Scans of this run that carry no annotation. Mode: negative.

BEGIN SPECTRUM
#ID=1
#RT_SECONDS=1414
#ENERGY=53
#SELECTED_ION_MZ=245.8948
61.9884;100 | 91.9921;3 | 140.9287;3 | 90.9165;3 | 68.9961;3 | 102.8521;2
END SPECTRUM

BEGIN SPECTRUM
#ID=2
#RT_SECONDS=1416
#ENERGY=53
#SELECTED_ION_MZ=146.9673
61.9883;100
END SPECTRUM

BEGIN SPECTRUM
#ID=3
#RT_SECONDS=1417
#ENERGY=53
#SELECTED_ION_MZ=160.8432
160.8435;100 | 132.3264;3 | 59.7696;3 | 129.1418;3 | 114.7237;3 | 124.4417;3
END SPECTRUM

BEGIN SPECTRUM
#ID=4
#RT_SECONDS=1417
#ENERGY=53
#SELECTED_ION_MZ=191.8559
61.9883;100 | 145.8636;54 | 163.8738;30 | 91.9895;10 | 91.9947;7 | 63.9929;5
END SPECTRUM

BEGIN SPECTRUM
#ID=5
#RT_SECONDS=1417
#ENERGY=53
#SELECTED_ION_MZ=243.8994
61.9884;100 | 91.9925;7 | 243.8968;5 | 212.7888;3 | 57.9032;3 | 54.9982;3
END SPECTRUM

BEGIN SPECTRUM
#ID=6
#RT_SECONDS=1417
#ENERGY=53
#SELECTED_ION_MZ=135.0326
92.0262;100 | 135.0326;49 | 65.0145;45 | 66.0098;22 | 89.0251;21 | 91.9918;16 | 126.1278;7 | 83.0130;6
END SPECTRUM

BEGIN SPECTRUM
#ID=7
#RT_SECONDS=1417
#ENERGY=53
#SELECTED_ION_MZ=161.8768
143.8664;100 | 161.8771;73 | 135.5122;25 | 119.1076;24 | 51.5566;21 | 55.6206;20
END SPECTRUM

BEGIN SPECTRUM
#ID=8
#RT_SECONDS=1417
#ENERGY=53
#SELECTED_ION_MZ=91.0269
83.8921;100 | 63.1746;97 | 58.7428;87 | 61.9444;87 | 77.4307;86 | 58.2112;80
END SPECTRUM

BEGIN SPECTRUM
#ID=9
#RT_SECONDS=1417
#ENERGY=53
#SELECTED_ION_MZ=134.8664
92.0261;100 | 134.8667;49 | 65.0147;35 | 89.0253;24 | 66.0098;10 | 132.0824;9 | 91.9900;9 | 71.9139;8
51.9190;7
END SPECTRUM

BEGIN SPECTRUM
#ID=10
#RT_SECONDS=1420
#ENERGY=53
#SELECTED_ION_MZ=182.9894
68.9959;100 | 112.9871;23
END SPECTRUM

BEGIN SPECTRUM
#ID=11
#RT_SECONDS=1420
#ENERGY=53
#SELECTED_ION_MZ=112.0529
112.0530;100 | 110.2773;8 | 110.0384;8 | 101.5204;8 | 99.3536;7 | 66.0160;6
END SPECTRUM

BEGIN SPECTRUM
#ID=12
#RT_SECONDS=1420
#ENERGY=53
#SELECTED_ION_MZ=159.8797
141.8692;100 | 61.9883;77 | 159.8801;74 | 91.9892;31 | 91.9942;22 | 78.0503;14
END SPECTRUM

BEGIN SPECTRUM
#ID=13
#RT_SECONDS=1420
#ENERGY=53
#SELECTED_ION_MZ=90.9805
69.0238;100 | 76.0369;80 | 88.1622;79 | 55.9427;75
END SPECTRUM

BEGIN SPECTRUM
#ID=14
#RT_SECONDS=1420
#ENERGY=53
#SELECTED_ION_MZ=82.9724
66.9380;100 | 63.1414;87 | 56.0688;83 | 54.3425;67
END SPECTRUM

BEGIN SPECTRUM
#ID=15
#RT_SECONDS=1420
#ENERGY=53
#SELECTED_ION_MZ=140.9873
91.9927;100 | 98.0345;91 | 62.3257;78 | 51.9816;78 | 51.3184;77 | 103.1604;76 | 65.7207;76
END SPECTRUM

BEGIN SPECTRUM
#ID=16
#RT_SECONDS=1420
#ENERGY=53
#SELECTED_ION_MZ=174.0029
61.9883;100 | 91.9899;17 | 169.0408;10 | 105.8872;9 | 87.1152;9 | 148.9743;9 | 50.0214;6
END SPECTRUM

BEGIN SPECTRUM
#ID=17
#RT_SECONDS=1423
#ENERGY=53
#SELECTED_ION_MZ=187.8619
61.9883;100 | 141.8695;63 | 159.8800;42 | 187.8620;7
END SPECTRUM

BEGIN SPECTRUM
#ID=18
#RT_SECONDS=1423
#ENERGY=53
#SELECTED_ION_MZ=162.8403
162.8404;100 | 61.9886;10 | 93.0101;4 | 107.7204;3 | 51.2229;3 | 67.6362;3 | 59.3774;3
END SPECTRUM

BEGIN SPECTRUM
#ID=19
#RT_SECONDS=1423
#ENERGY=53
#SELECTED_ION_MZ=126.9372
82.9466;100 | 115.5718;17 | 82.6364;16 | 109.5407;15 | 56.6867;14 | 52.1977;13 | 53.9539;13
END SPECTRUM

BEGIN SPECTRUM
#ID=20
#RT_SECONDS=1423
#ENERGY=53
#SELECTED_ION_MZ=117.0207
73.0298;100 | 99.9268;30 | 101.8767;16 | 71.9729;13
END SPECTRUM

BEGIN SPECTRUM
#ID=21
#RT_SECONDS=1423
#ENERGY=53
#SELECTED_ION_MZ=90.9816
77.0723;100 | 68.6922;96 | 59.9563;92
END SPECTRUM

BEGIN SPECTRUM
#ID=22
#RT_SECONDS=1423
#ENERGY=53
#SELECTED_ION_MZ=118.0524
91.9936;100 | 101.8976;97 | 77.0930;93 | 90.9955;92 | 74.0249;92 | 57.9037;68
END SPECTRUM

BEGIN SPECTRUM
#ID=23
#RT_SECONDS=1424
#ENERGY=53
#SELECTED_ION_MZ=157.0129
89.0253;100 | 142.1338;53 | 100.5464;51 | 142.1475;47 | 60.7283;43 | 58.7142;40
END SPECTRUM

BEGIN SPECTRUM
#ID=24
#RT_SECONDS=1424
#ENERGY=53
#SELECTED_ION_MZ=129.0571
84.9439;100 | 97.1662;22 | 51.8495;20 | 75.3745;20
END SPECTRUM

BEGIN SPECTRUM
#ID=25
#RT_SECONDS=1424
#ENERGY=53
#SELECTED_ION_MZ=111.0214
111.0220;100 | 92.0461;79 | 54.0380;64
END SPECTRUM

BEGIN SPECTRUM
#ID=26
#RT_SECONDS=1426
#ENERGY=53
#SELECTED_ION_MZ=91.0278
63.8801;100 | 59.5577;96 | 50.8425;90 | 63.2303;88 | 55.2275;85
END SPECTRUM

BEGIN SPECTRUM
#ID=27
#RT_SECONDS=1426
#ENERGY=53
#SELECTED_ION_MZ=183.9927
68.9958;100 | 69.9993;46 | 57.9757;20 | 113.9908;18 | 106.1315;11
END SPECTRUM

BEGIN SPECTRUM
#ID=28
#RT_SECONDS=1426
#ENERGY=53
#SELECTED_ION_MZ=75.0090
75.0091;100 | 54.5873;9
END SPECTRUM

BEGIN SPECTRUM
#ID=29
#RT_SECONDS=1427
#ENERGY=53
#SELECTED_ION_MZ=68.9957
57.6457;100 | 65.6643;99
END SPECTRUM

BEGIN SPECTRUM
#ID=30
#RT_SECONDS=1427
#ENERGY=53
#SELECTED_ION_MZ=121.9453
61.9883;100 | 94.0304;22 | 69.0892;11 | 52.9774;10 | 59.9814;10
END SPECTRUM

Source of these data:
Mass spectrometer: Thermo Q Exactive Orbitrap
Run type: pooled QC
Sample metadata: chromatography: HILIC; Merck SeQuant ZIC-HILIC (150 x 2.1 mm, 5 µm); material: Duodenum; sample source: Quality Control
Project: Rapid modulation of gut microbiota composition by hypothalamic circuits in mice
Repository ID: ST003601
